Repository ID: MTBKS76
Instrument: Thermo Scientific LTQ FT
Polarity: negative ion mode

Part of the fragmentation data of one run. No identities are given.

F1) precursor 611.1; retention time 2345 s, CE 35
mz|relative abundance
323.0|100
287.0|40
449.0|25
501.0|24
324.1|18
475.0|9
221.1|7
288.1|6
502.1|4
450.1|4

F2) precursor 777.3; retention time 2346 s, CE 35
mz|relative abundance
733.2|100
734.1|14

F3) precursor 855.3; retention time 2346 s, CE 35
mz|relative abundance
439.1|100
693.0|60
694.0|19
440.1|17
362.0|11
809.2|9
633.1|8
811.2|6
601.2|4
834.9|4

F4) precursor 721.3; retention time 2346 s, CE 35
mz|relative abundance
677.1|100
515.2|37
473.2|37
675.1|21
678.3|11
651.6|5
578.1|5
673.9|5
697.2|4

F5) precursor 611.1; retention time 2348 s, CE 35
mz|relative abundance
323.1|100
287.0|44
449.0|24
501.1|20
324.1|12
475.1|7
288.0|6
450.0|5
220.9|5
447.3|4

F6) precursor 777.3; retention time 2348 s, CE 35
mz|relative abundance
733.1|100
734.2|20

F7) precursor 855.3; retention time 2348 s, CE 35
mz|relative abundance
439.0|100
693.0|62
694.0|21
440.2|17
633.0|14
362.1|12
809.2|10
601.2|5
774.8|4
577.2|4

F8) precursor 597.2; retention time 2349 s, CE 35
mz|relative abundance
553.1|100
554.1|35
323.1|16
273.1|4

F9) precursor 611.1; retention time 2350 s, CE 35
mz|relative abundance
323.0|100
287.0|39
449.0|21
501.0|21
324.1|12
450.1|7
475.0|6
502.1|6
220.9|6

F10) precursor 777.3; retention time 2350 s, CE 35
mz|relative abundance
733.2|100
734.2|19

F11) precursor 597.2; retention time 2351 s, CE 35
mz|relative abundance
553.1|100
554.2|33
323.1|19
273.0|5

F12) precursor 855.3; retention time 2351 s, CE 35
mz|relative abundance
439.1|100
693.0|67
633.0|21
694.0|19
440.2|17
362.2|12
809.1|12
774.8|8
577.2|7
790.1|7

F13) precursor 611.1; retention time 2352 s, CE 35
mz|relative abundance
323.1|100
287.0|39
449.0|22
501.0|21
324.1|13
475.0|7
221.0|7
288.0|5
450.1|5
502.2|5

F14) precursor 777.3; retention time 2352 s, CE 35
mz|relative abundance
733.2|100
734.2|18

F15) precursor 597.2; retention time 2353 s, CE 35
mz|relative abundance
553.1|100
554.1|32
323.1|18
273.0|5

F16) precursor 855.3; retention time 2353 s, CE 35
mz|relative abundance
439.0|100
693.0|61
633.0|42
789.9|23
694.0|19
440.1|18
808.9|15
362.0|12
634.0|11
692.4|7

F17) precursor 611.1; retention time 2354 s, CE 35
mz|relative abundance
323.0|100
287.0|39
449.0|25
501.0|20
324.1|14
221.1|6
502.0|6
475.1|5
288.1|5

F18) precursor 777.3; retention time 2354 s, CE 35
mz|relative abundance
733.1|100
734.2|23

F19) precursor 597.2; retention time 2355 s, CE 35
mz|relative abundance
553.1|100
554.1|29
323.1|18
273.2|5

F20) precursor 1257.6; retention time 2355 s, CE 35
mz|relative abundance
1209.3|100
1210.3|64
1211.4|24

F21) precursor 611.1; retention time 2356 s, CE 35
mz|relative abundance
323.0|100
287.0|43
449.0|25
500.9|23
324.0|14
475.0|7
288.1|7
221.0|5
450.1|5

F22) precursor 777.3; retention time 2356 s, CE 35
mz|relative abundance
733.2|100
734.2|9

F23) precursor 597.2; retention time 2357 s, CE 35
mz|relative abundance
553.1|100
554.1|31
323.1|22
272.9|6

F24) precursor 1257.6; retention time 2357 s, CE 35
mz|relative abundance
1209.3|100
1210.3|69
1211.3|36
1208.7|7
1237.4|4
1093.3|4

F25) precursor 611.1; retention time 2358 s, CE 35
mz|relative abundance
323.0|100
287.0|42
449.0|22
501.0|19
324.0|15
475.0|9
221.1|5
288.1|5
502.1|5

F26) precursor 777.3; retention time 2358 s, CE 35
mz|relative abundance
733.2|100
734.2|14

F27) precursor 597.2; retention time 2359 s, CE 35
mz|relative abundance
553.1|100
554.1|31
323.0|26
273.0|5
271.1|5

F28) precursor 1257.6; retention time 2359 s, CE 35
mz|relative abundance
1209.3|100
1210.3|61
1211.3|45
1093.2|7
1005.2|7
1095.5|6
1126.0|6
1034.3|5
1237.4|5
733.1|5

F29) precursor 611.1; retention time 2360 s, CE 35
mz|relative abundance
323.0|100
287.0|40
501.0|22
449.0|21
324.1|13
221.1|6
475.0|5
288.1|5
502.1|4

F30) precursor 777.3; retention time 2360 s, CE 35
mz|relative abundance
733.2|100
734.2|24
731.1|5

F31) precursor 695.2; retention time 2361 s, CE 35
mz|relative abundance
595.0|100
663.0|75
596.0|22
664.2|21
649.0|15
271.0|10
599.4|7
650.1|6

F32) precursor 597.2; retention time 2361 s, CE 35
mz|relative abundance
553.0|100
323.0|37
554.1|28
271.1|11
273.1|10

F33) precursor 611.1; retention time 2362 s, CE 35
mz|relative abundance
323.0|100
286.9|39
449.1|25
501.0|19
324.1|16
475.1|7
450.1|7
502.0|6
221.0|6
288.0|5

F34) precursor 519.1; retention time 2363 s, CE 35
mz|relative abundance
475.0|100

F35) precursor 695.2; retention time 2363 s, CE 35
mz|relative abundance
595.0|100
663.1|83
596.1|26
664.1|24
271.0|15
649.0|14
599.4|5
651.3|4

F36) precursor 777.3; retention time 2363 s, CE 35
mz|relative abundance
733.2|100
734.3|14
731.1|9

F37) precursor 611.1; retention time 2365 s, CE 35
mz|relative abundance
323.0|100
449.0|41
286.9|39
500.9|24
324.1|12
485.0|11
450.1|9
475.1|7
502.0|6
221.1|5

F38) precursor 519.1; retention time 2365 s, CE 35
mz|relative abundance
475.0|100

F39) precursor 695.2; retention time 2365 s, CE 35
mz|relative abundance
595.0|100
663.0|81
596.1|28
664.1|23
271.0|11
649.1|10
599.4|5
648.4|5
651.2|4

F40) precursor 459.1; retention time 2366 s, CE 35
mz|relative abundance
283.0|100
341.0|74
174.9|39
415.1|26
311.0|22
441.0|16
271.0|12
399.0|11
342.2|9
343.1|6

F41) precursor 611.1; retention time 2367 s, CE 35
mz|relative abundance
323.1|100
449.0|69
287.0|49
485.1|31
501.0|25
324.1|16
450.1|14
486.2|8
502.1|6
288.0|6

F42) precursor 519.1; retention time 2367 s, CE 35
mz|relative abundance
475.0|100

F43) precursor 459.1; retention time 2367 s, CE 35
mz|relative abundance
283.0|100
341.0|80
175.1|41
415.1|26
311.0|21
441.0|15
398.9|13
342.1|9
271.0|7
343.1|6

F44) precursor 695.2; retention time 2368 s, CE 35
mz|relative abundance
595.0|100
663.1|89
664.1|34
596.1|25
649.2|21
271.1|12
599.4|11
650.1|9
611.1|7
648.4|6

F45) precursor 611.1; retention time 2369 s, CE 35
mz|relative abundance
323.1|100
449.1|94
485.0|52
287.0|46
501.1|21
450.1|20
324.0|16
486.0|11
287.9|8
221.0|5

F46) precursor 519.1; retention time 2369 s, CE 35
mz|relative abundance
475.0|100

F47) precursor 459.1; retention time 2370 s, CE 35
mz|relative abundance
283.0|100
341.0|74
175.1|37
415.0|23
311.1|22
441.0|19
399.0|15
343.0|8
342.0|8
414.0|5

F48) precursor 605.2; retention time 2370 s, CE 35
mz|relative abundance
271.0|100
333.1|19
272.0|16
561.2|6
557.8|5

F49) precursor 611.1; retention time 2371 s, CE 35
mz|relative abundance
449.1|100
323.1|73
485.0|70
287.0|38
450.0|19
486.0|18
501.0|17
324.2|12
288.1|7
475.0|5

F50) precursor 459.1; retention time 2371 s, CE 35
mz|relative abundance
283.0|100
341.0|79
174.9|31
415.0|27
311.0|19
398.9|16
440.9|15
342.0|7
343.1|6
413.8|5

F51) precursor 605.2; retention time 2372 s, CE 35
mz|relative abundance
271.0|100
333.0|21
272.0|10
561.1|9
557.9|5
559.1|4

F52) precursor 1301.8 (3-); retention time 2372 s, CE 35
mz|relative abundance
1280.0|100
1280.9|53
1268.8|51
1275.7|44
1279.0|43
1286.8|40
1269.6|35
1265.4|35
1274.7|31
1272.6|28

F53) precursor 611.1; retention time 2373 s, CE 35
mz|relative abundance
449.0|100
485.0|71
323.1|59
287.1|40
450.1|23
486.0|20
501.1|10
324.2|9
288.1|5
221.0|5

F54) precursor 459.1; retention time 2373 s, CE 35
mz|relative abundance
283.0|100
341.0|79
175.0|36
415.0|23
311.1|21
441.0|18
399.0|12
323.1|9
413.9|8
342.1|8

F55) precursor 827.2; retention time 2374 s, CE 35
mz|relative abundance
533.2|100
501.0|86
271.0|82
477.0|46
554.9|42
781.0|34
741.1|30
534.2|22
433.0|21
575.2|21

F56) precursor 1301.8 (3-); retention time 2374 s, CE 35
mz|relative abundance
1269.0|100
1280.5|85
1278.9|78
1279.9|70
1275.7|50
1286.8|49
1274.9|44
1266.0|40
1273.8|38
1272.8|38

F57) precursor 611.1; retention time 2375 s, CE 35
mz|relative abundance
449.1|100
485.0|71
323.0|42
287.0|28
450.1|17
486.0|17
324.1|5
501.1|4
287.9|4

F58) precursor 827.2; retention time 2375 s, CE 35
mz|relative abundance
271.1|100
501.0|91
533.1|60
477.1|53
555.0|41
741.2|32
781.0|29
502.1|24
392.9|23
537.0|23

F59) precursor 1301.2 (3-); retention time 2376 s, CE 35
mz|relative abundance
1280.6|100
1279.8|71
1268.9|56
1275.9|53
1265.7|44
1269.7|38
1278.9|34
1262.6|33
1264.8|31
1275.1|27

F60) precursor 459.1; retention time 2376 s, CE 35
mz|relative abundance
283.0|100
341.0|90
175.1|40
415.0|33
311.0|24
441.1|17
323.0|14
398.8|12
342.0|10
413.9|8

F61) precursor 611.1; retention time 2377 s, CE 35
mz|relative abundance
449.0|100
485.0|82
323.2|37
287.0|28
450.1|22
486.1|19
501.1|6
433.0|5
324.1|4

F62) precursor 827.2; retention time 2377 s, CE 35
mz|relative abundance
501.0|100
271.0|87
477.0|56
555.1|54
781.1|37
723.1|28
533.2|25
366.9|23
741.0|22
782.0|21

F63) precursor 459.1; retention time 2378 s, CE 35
mz|relative abundance
282.9|100
341.0|78
175.0|36
415.0|32
311.0|21
323.1|16
399.0|14
440.9|14
413.9|11
342.0|9

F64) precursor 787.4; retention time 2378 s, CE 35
mz|relative abundance
625.3|100
626.4|34
589.2|33
769.2|16
590.3|11
751.3|11
770.4|10
742.1|9
445.3|8
607.4|8

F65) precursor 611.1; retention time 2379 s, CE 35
mz|relative abundance
449.0|100
485.0|77
323.0|27
450.0|23
286.9|23
486.0|18
288.0|4
501.1|4
324.1|4

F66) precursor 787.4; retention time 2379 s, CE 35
mz|relative abundance
625.3|100
626.3|38
589.2|38
769.2|24
751.3|12
590.2|11
513.1|10
770.2|9
607.3|8
445.2|8

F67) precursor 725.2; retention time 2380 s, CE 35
mz|relative abundance
678.9|100
433.0|32
680.3|14
678.1|11
611.1|10
475.2|8
691.0|7
517.2|7
681.3|5
677.0|5

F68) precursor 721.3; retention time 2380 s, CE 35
mz|relative abundance
473.2|100
515.1|68
677.2|49
675.1|27
676.2|12
673.9|7
678.2|7
474.2|6
616.8|6
516.2|5

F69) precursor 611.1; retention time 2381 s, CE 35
mz|relative abundance
449.0|100
485.0|83
323.0|23
287.0|22
450.1|18
486.0|17

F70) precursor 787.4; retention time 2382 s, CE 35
mz|relative abundance
625.3|100
589.2|33
626.2|28
769.3|21
513.1|12
751.2|11
590.3|10
770.3|10
445.4|7
742.6|6

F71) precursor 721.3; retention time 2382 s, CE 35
mz|relative abundance
473.2|100
515.1|63
677.1|59
675.1|24
474.2|9
651.7|8
678.3|7
676.3|6
617.1|5
673.1|5

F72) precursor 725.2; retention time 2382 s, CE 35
mz|relative abundance
678.9|100
433.0|29
678.2|14
680.2|12
611.1|12
475.2|10
517.2|9
677.1|7
701.1|7
681.3|6

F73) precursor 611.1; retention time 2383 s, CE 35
mz|relative abundance
449.0|100
485.0|76
287.0|24
323.0|21
486.1|19
450.1|17

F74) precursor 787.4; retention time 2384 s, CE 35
mz|relative abundance
625.3|100
589.3|42
626.4|29
513.1|22
769.3|19
751.2|13
740.9|10
743.0|8
770.5|8
445.2|8

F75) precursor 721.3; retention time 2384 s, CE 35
mz|relative abundance
473.3|100
515.2|85
677.3|79
676.7|44
675.1|21
678.3|16
689.1|16
474.3|11
616.9|9
516.2|7

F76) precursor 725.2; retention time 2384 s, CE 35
mz|relative abundance
679.0|100
433.0|29
678.3|27
680.3|15
475.3|12
517.3|10
691.1|9
611.0|9
681.2|8
701.2|8

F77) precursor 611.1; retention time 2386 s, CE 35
mz|relative abundance
449.1|100
485.0|76
287.0|24
323.1|21
486.1|17
450.2|16
433.0|4

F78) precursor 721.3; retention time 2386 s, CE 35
mz|relative abundance
677.2|100
473.2|71
515.2|61
675.4|33
678.2|18
651.4|11
689.1|10
474.4|6
690.1|6
654.0|5

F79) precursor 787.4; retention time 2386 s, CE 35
mz|relative abundance
625.3|100
513.2|42
589.3|37
626.2|28
742.3|22
769.1|22
741.1|18
770.3|14
751.2|12
762.5|12

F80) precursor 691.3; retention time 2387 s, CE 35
mz|relative abundance
589.2|100
611.1|32
590.2|31
571.1|23
647.3|22
645.1|20
646.3|16
668.2|16
643.8|12
572.4|9

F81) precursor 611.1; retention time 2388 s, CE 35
mz|relative abundance
449.0|100
485.0|79
323.0|26
287.0|24
450.1|22
486.1|22
567.1|7
433.1|4

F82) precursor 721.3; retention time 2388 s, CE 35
mz|relative abundance
677.2|100
473.2|41
515.2|36
678.2|27
675.1|22
689.1|13
675.9|7
690.1|6
703.1|5
577.9|5

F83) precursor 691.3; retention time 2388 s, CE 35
mz|relative abundance
589.3|100
647.1|29
590.2|29
645.0|19
667.0|18
611.1|17
571.0|16
668.3|16
643.1|14
612.2|13

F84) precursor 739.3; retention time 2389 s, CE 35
mz|relative abundance
695.2|100
693.2|8
696.3|4

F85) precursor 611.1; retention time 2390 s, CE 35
mz|relative abundance
449.1|100
485.0|78
287.0|25
323.1|23
486.2|20
450.1|18
567.1|9
324.2|5

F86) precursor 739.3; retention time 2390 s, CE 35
mz|relative abundance
695.2|100
693.2|10

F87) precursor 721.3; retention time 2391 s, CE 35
mz|relative abundance
677.2|100
515.3|24
675.2|21
473.3|21
678.3|15
689.2|15
676.4|10
674.0|8
652.0|7
577.9|6

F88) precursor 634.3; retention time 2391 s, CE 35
mz|relative abundance
306.1|100
307.1|8
589.1|7
513.2|7
433.2|5
586.9|5
254.1|4
301.0|4
308.9|4

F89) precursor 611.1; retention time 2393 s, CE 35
mz|relative abundance
449.0|100
485.0|80
323.0|36
287.0|25
450.1|18
486.0|13
301.1|12
567.1|9
565.1|7
500.2|6

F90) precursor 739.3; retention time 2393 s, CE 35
mz|relative abundance
695.2|100
693.2|11
694.5|9
696.2|5

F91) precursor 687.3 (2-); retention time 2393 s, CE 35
mz|relative abundance
663.9|100
664.6|37
640.9|17
1121.3|11
641.6|11
582.9|8
665.2|5

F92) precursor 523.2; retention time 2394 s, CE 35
mz|relative abundance
477.1|100
464.9|11
466.9|7
477.9|4

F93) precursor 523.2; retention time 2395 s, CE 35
mz|relative abundance
477.1|100
466.9|9
464.9|8

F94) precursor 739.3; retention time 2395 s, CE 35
mz|relative abundance
695.3|100
693.2|12
694.2|9
716.0|5
696.3|4

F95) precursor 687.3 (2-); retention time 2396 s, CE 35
mz|relative abundance
664.1|100
641.2|27
1121.3|10
583.0|4

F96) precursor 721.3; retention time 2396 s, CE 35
mz|relative abundance
677.2|100
473.3|26
675.2|23
678.3|16
676.3|14
515.2|11
689.1|5
674.2|5

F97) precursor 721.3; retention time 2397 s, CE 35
mz|relative abundance
677.2|100
473.2|35
675.1|28
678.3|20
515.3|14
676.3|13
651.5|9
652.8|4
474.1|4

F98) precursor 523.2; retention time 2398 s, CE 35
mz|relative abundance
477.0|100
464.7|19
466.8|8
477.8|5
466.0|5

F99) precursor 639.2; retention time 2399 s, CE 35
mz|relative abundance
323.0|100
595.0|99
621.0|73
596.0|28
622.1|24
297.1|19
324.1|19
593.2|11
591.8|10
271.1|8

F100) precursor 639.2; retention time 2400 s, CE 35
mz|relative abundance
323.0|100
595.1|92
621.1|49
596.2|33
297.0|18
324.1|17
622.2|14
593.0|7
271.2|6
570.6|6

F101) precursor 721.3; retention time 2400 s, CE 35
mz|relative abundance
677.2|100
473.2|48
675.1|27
515.2|15
678.3|14
676.1|9
578.1|8
651.6|7
474.3|6
652.7|6

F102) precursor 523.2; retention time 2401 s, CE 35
mz|relative abundance
477.2|100
464.7|31
466.8|15
476.6|11
478.1|6
327.2|6
455.9|5
465.8|4

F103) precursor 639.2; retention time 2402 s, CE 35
mz|relative abundance
323.1|100
595.0|86
621.0|70
596.1|25
297.0|19
622.1|19
324.0|13
458.6|8
593.2|7
221.0|6

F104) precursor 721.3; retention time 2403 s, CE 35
mz|relative abundance
677.3|100
473.2|60
675.1|35
515.2|21
676.1|19
678.3|15
474.1|12
652.1|10
654.0|8
577.9|7

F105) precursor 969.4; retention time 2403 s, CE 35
mz|relative abundance
677.2|100
925.1|12
678.2|9
921.3|7
922.4|6
923.4|5
719.2|5

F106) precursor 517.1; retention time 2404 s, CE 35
mz|relative abundance
449.0|100
471.0|19
450.1|7

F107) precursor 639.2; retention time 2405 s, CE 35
mz|relative abundance
323.0|100
595.0|76
621.1|55
596.2|24
622.0|18
297.0|17
324.1|14
615.1|9
619.3|8
475.3|8

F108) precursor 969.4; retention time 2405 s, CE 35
mz|relative abundance
677.2|100
922.3|21
921.3|20
924.9|16
923.2|10
678.4|9
659.3|7
719.3|6

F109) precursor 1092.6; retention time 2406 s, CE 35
mz|relative abundance
1046.3|100

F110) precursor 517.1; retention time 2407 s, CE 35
mz|relative abundance
449.0|100
470.9|21
450.0|8

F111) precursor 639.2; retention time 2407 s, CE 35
mz|relative abundance
323.1|100
595.1|79
621.1|53
592.9|19
596.2|18
475.3|18
324.1|17
477.2|15
622.1|14
594.4|13

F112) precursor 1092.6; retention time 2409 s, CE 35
mz|relative abundance
1046.2|100

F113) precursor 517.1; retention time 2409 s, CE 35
mz|relative abundance
449.0|100
471.0|19
450.1|7

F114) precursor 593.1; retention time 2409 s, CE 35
mz|relative abundance
269.0|100
270.1|12
524.8|4

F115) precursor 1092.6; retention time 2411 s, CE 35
mz|relative abundance
1046.3|100

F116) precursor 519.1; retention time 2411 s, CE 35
mz|relative abundance
475.0|100
271.1|90
450.0|25
449.1|19
471.0|8
451.1|6
472.0|5

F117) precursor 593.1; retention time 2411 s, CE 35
mz|relative abundance
269.0|100
270.1|15

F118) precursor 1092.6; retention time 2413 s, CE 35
mz|relative abundance
1046.3|100
